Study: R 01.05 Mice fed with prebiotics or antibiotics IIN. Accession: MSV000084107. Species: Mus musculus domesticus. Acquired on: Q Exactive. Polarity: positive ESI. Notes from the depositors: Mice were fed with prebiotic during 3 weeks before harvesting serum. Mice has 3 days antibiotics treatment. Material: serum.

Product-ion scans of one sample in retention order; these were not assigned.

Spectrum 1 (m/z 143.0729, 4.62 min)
143.073 ... 100
120.024 ... 53
69.034 ... 27

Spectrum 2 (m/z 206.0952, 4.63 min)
189.074 ... 100
147.064 ... 58
119.069 ... 19
146.060 ... 17
145.084 ... 14
118.066 ... 9
160.095 ... 8
133.084 ... 5
171.063 ... 4
144.077 ... 2
74.024 ... 2
161.079 ... 2

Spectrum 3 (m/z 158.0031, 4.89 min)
125.003 ... 100
97.008 ... 62
106.992 ... 47
78.998 ... 12
148.018 ... 7
95.086 ... 7
130.008 ... 5
55.935 ... 5
120.024 ... 3
112.112 ... 3
130.065 ... 3
141.018 ... 3
70.066 ... 2
158.003 ... 2

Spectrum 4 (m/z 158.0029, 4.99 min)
125.003 ... 100
97.008 ... 62
106.992 ... 47
78.998 ... 13
148.019 ... 9
130.008 ... 7
55.935 ... 5
158.003 ... 4
120.024 ... 4
112.112 ... 3
130.065 ... 3
141.018 ... 3
112.076 ... 3
60.987 ... 2
95.050 ... 2
143.073 ... 2
95.086 ... 2

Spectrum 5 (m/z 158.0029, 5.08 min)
125.003 ... 100
97.008 ... 74
106.992 ... 52
78.998 ... 15
148.019 ... 9
130.008 ... 5
120.024 ... 5
55.935 ... 4
130.065 ... 3
158.004 ... 3
112.076 ... 3
112.113 ... 3
141.018 ... 3
58.066 ... 2

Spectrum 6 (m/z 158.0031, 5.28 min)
125.003 ... 100
97.008 ... 62
106.992 ... 42
78.998 ... 15
148.018 ... 10
130.008 ... 6
55.935 ... 5
120.024 ... 5
130.065 ... 4
112.076 ... 4
141.018 ... 3
95.050 ... 3
86.097 ... 2
158.003 ... 2
112.113 ... 2
95.086 ... 2

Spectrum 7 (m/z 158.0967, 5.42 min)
125.003 ... 100
158.097 ... 99
97.008 ... 66
106.992 ... 45
78.998 ... 16
148.019 ... 12
130.008 ... 6
120.024 ... 6
141.018 ... 5
130.065 ... 4
95.086 ... 4
55.935 ... 3
93.037 ... 3
58.066 ... 3
112.113 ... 3
117.960 ... 3
95.050 ... 3

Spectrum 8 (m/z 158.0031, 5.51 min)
125.003 ... 100
97.008 ... 72
106.992 ... 45
78.998 ... 17
148.019 ... 14
130.008 ... 11
120.024 ... 7
158.003 ... 4
112.076 ... 3
141.018 ... 3
55.935 ... 3
140.071 ... 2

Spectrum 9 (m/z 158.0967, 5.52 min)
158.096 ... 100
125.003 ... 97
97.008 ... 60
106.992 ... 43
78.998 ... 15
148.018 ... 10
130.009 ... 8
55.935 ... 5
120.024 ... 4
141.018 ... 4
112.076 ... 3
84.081 ... 2
58.066 ... 2
112.112 ... 2
95.086 ... 2

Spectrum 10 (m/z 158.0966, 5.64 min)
158.096 ... 100
125.003 ... 99
97.008 ... 68
106.992 ... 46
78.998 ... 16
148.018 ... 13
130.008 ... 8
120.024 ... 6
141.018 ... 4
55.935 ... 4
58.066 ... 3
117.959 ... 3
112.076 ... 2
95.086 ... 2
70.066 ... 2
95.049 ... 2

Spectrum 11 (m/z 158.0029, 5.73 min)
125.003 ... 100
97.008 ... 70
106.992 ... 49
78.998 ... 19
148.019 ... 12
130.008 ... 7
120.024 ... 7
141.018 ... 4
55.935 ... 4
130.065 ... 3
112.112 ... 3

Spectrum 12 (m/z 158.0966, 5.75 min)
125.003 ... 100
158.097 ... 98
97.008 ... 61
106.992 ... 40
148.018 ... 12
78.998 ... 11
130.008 ... 7
141.018 ... 7
120.024 ... 6
112.112 ... 3
117.959 ... 3
153.956 ... 2
69.071 ... 2
72.045 ... 2

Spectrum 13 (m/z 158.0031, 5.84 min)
125.003 ... 100
97.008 ... 68
106.992 ... 52
78.998 ... 17
130.008 ... 12
148.019 ... 11
120.024 ... 8
141.018 ... 5
55.935 ... 3
158.003 ... 3
95.086 ... 3
112.076 ... 3
130.066 ... 2

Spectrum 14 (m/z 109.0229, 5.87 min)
67.055 ... 100
81.071 ... 38
68.050 ... 25
72.938 ... 20

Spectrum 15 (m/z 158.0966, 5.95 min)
125.003 ... 100
158.097 ... 98
97.008 ... 68
106.992 ... 46
78.998 ... 14
148.018 ... 12
130.008 ... 12
120.024 ... 7
141.019 ... 4
55.935 ... 4
84.082 ... 3
128.951 ... 2

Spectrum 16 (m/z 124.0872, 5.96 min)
124.087 ... 100
112.040 ... 87

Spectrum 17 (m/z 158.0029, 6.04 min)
125.003 ... 100
97.008 ... 63
106.992 ... 50
78.998 ... 15
148.019 ... 13
130.008 ... 12
120.024 ... 10
141.018 ... 5
112.076 ... 3
112.113 ... 3
58.066 ... 3
158.003 ... 3
130.065 ... 2

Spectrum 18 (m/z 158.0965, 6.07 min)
158.097 ... 100
125.003 ... 99
97.008 ... 60
106.992 ... 48
78.998 ... 13
148.018 ... 12
130.008 ... 9
120.024 ... 7
141.018 ... 6
55.935 ... 5
70.066 ... 3
112.112 ... 3
72.938 ... 2

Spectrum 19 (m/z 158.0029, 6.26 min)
125.003 ... 100
97.008 ... 64
106.992 ... 47
148.018 ... 13
78.998 ... 12
130.008 ... 10
120.024 ... 7
141.018 ... 3
112.076 ... 3
130.065 ... 2
102.014 ... 2
55.935 ... 2
112.113 ... 2

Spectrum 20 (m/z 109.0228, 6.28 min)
67.055 ... 100
67.886 ... 84
72.938 ... 50
81.071 ... 46
90.949 ... 42
89.862 ... 33

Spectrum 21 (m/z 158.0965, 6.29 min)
125.003 ... 100
158.096 ... 98
97.008 ... 64
106.992 ... 43
148.018 ... 15
78.998 ... 13
130.008 ... 10
120.024 ... 7
141.018 ... 7
68.032 ... 5
112.076 ... 4
56.050 ... 3
55.935 ... 2
72.081 ... 2
130.065 ... 2

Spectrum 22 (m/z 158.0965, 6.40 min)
158.096 ... 100
125.003 ... 98
97.008 ... 65
106.992 ... 41
78.998 ... 16
148.018 ... 13
130.008 ... 12
141.018 ... 7
120.024 ... 6
55.935 ... 4
112.112 ... 3
58.066 ... 2
130.066 ... 2

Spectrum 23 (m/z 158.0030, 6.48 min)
125.003 ... 100
97.008 ... 68
106.992 ... 45
78.998 ... 15
148.018 ... 14
130.008 ... 13
120.024 ... 7
141.018 ... 5
55.935 ... 4
158.003 ... 4
112.112 ... 3
112.076 ... 3
58.066 ... 3
95.086 ... 3

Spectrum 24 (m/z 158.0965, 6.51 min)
158.097 ... 100
125.003 ... 99
97.008 ... 70
106.992 ... 43
78.998 ... 14
148.018 ... 12
130.008 ... 9
120.024 ... 9
141.018 ... 6
55.935 ... 4
112.113 ... 4
95.086 ... 3

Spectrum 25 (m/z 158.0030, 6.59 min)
125.003 ... 100
97.008 ... 65
106.992 ... 45
78.998 ... 16
148.019 ... 14
130.008 ... 9
120.024 ... 8
158.003 ... 6
141.018 ... 5
112.076 ... 3
86.097 ... 3
55.935 ... 2
58.066 ... 2
95.086 ... 2

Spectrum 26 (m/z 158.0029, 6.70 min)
125.003 ... 100
97.008 ... 71
106.992 ... 49
78.998 ... 20
148.019 ... 16
130.008 ... 10
120.024 ... 7
141.018 ... 3
58.066 ... 3
55.935 ... 3
112.113 ... 2

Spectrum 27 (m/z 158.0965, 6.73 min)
158.096 ... 100
125.003 ... 87
97.008 ... 57
106.992 ... 44
78.998 ... 16
148.019 ... 13
130.008 ... 11
141.018 ... 7
120.024 ... 6
55.935 ... 3
131.082 ... 2
70.066 ... 2
95.086 ... 2
95.050 ... 2

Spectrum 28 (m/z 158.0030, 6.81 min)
125.003 ... 100
97.008 ... 71
106.992 ... 47
78.998 ... 15
148.019 ... 13
130.008 ... 11
120.024 ... 6
141.018 ... 3
55.935 ... 3
112.076 ... 2
158.003 ... 2
95.086 ... 2
67.009 ... 2

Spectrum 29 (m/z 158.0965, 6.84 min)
158.096 ... 100
125.003 ... 97
97.008 ... 63
106.992 ... 47
78.998 ... 15
148.019 ... 12
130.008 ... 11
120.024 ... 7
141.018 ... 7
55.935 ... 4
112.112 ... 3
76.934 ... 2
58.066 ... 2
112.076 ... 2

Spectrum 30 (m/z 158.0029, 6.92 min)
125.003 ... 100
97.008 ... 66
106.992 ... 50
78.998 ... 14
148.019 ... 12
130.008 ... 10
120.024 ... 6
141.018 ... 5
158.003 ... 3
112.076 ... 2
58.066 ... 2
55.935 ... 2
